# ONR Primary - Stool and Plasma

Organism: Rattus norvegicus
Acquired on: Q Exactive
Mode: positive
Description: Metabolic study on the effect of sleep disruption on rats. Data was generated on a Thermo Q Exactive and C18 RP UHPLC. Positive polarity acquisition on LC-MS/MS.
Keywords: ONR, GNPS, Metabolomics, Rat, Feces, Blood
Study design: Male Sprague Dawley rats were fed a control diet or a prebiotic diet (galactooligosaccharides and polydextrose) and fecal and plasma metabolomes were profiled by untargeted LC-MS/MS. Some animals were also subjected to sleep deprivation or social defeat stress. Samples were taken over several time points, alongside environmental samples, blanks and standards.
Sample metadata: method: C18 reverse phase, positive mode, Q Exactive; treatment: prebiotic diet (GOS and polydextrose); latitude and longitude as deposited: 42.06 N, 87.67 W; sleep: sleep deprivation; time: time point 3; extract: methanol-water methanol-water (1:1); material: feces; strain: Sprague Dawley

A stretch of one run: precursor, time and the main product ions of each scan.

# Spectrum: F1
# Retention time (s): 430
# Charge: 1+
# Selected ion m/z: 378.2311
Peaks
#1 50.0118 Th / 3
#2 71.0861 Th / 4
#3 71.1041 Th / 3
#4 89.0602 Th / 4
#5 290.1974 Th / 3
#6 337.2040 Th / 37
#7 338.2097 Th / 4
#8 355.1715 Th / 6
#9 355.2152 Th / 100
#10 356.2199 Th / 10
#11 373.2264 Th / 16
#12 378.2316 Th / 6

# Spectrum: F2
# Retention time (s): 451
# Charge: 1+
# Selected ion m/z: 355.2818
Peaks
#1 52.0027 Th / 2
#2 73.0472 Th / 3
#3 75.0266 Th / 4
#4 79.0216 Th / 4
#5 91.0580 Th / 14
#6 93.0372 Th / 8
#7 95.0164 Th / 13
#8 117.0736 Th / 6
#9 120.8762 Th / 3
#10 131.0884 Th / 5
#11 162.8159 Th / 3
#12 164.8901 Th / 3
#13 285.0097 Th / 4
#14 313.2094 Th / 3
#15 331.3035 Th / 3
#16 331.9167 Th / 3
#17 355.2822 Th / 100

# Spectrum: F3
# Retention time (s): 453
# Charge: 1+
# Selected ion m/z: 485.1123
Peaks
#1 72.9008 Th / 6
#2 355.6792 Th / 5
#3 485.1130 Th / 100

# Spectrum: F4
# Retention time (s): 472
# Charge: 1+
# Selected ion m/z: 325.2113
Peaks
#1 59.7870 Th / 5
#2 66.6463 Th / 5
#3 69.3506 Th / 6
#4 82.7432 Th / 5
#5 86.5234 Th / 6
#6 120.6691 Th / 6
#7 126.2081 Th / 7
#8 128.3676 Th / 7
#9 201.7333 Th / 6
#10 325.2120 Th / 100

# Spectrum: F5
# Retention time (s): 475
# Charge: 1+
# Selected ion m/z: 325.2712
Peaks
#1 74.0027 Th / 6
#2 179.1034 Th / 7
#3 293.8806 Th / 7
#4 325.2705 Th / 100

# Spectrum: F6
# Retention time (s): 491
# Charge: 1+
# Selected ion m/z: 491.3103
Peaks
#1 55.9157 Th / 5
#2 88.9679 Th / 5
#3 91.9019 Th / 5
#4 94.1237 Th / 5
#5 125.0362 Th / 5
#6 341.2421 Th / 29
#7 367.4218 Th / 6
#8 483.7258 Th / 7
#9 491.3110 Th / 100

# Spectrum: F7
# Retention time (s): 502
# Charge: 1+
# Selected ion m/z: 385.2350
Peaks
#1 50.0548 Th / 5
#2 85.0869 Th / 7
#3 244.7721 Th / 8
#4 385.2353 Th / 100

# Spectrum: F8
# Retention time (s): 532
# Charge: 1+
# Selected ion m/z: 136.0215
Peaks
#1 59.9999 Th / 3
#2 74.9266 Th / 4
#3 95.0605 Th / 6
#4 97.1054 Th / 4
#5 109.0765 Th / 11
#6 110.0705 Th / 4
#7 119.0597 Th / 4
#8 136.0216 Th / 100

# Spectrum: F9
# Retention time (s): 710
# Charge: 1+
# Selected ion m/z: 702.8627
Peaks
#1 69.9638 Th / 5
#2 90.9771 Th / 42
#3 115.9147 Th / 7
#4 158.9640 Th / 47
#5 226.9514 Th / 100
#6 273.1168 Th / 8
#7 362.9274 Th / 15

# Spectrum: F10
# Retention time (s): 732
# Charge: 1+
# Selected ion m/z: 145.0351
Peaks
#1 62.9297 Th / 3
#2 78.9977 Th / 1
#3 84.9602 Th / 14
#4 97.0080 Th / 8
#5 102.9705 Th / 4
#6 103.9558 Th / 2
#7 104.0089 Th / 2
#8 120.9810 Th / 2
#9 121.9663 Th / 13
#10 122.0194 Th / 100
#11 140.0296 Th / 2
#12 145.0351 Th / 5
